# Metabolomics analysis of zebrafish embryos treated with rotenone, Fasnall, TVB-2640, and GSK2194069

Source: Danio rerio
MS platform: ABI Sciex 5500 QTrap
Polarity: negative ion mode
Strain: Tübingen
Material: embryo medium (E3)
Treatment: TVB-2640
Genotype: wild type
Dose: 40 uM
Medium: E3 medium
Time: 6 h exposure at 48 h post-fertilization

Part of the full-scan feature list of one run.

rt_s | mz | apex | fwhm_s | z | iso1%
60 | 253.217 | 1.0e3 | 7 | - | -
82 | 253.217 | 1.2e4 | 12 | - | -
84 | 255.230 | 2.3e4 | 18 | - | -
84 | 227.202 | 4.3e3 | 18 | - | -
85 | 269.249 | 3.7e3 | 21 | - | -
90 | 143.108 | 6.1e4 | 11 | - | -
149 | 88.052 | 1.1e4 | 76 | - | -
149 | 227.202 | 3.0e3 | 19 | - | -
152 | 71.014 | 1.8e2 | 14 | - | -
158 | 73.030 | 5.0e4 | 15 | - | -
183 | 87.009 | 9.8e4 | 12 | - | -
183 | 71.014 | 1.2e3 | 12 | - | -
185 | 59.015 | 7.4e4 | 74 | - | -
199 | 59.014 | 6.0e5 | 74 | - | -
220 | 44.998 | 1.5e6 | 121 | - | -
222 | 62.033 | 2.1e6 | 74 | - | -
222 | 147.045 | 9.2e2 | 7 | - | -
304 | 120.012 | 1.6e4 | 14 | - | -
362 | 87.009 | 1.3e3 | 12 | - | -
370 | 102.056 | 3.6e3 | 23 | - | -
372 | 73.033 | 4.9e3 | 180 | - | -
377 | 128.035 | 3.1e2 | 23 | - | -
385 | 88.040 | 1.4e3 | 12 | - | -
388 | 99.009 | 2.0e3 | 97 | - | -
393 | 120.012 | 2.0e4 | 15 | - | -
393 | 102.056 | 3.5e3 | 8 | - | -
412 | 71.014 | 2.8e3 | 7 | - | -
428 | 120.012 | 1.6e4 | 49 | - | -
444 | 71.014 | 3.3e3 | 33 | - | -
446 | 71.014 | 2.4e3 | 33 | - | -
466 | 115.004 | 1.0e4 | 75 | - | -
468 | 87.009 | 1.4e3 | 48 | - | -
477 | 71.014 | 2.6e3 | 9 | - | -
479 | 173.009 | 1.9e3 | 25 | - | -
490 | 111.009 | 1.0e4 | 8 | - | -
509 | 71.014 | 2.8e3 | 15 | - | -
512 | 71.014 | 1.3e3 | 11 | - | -
517 | 115.004 | 1.1e4 | 11 | - | -
526 | 87.009 | 1.9e3 | 10 | - | -
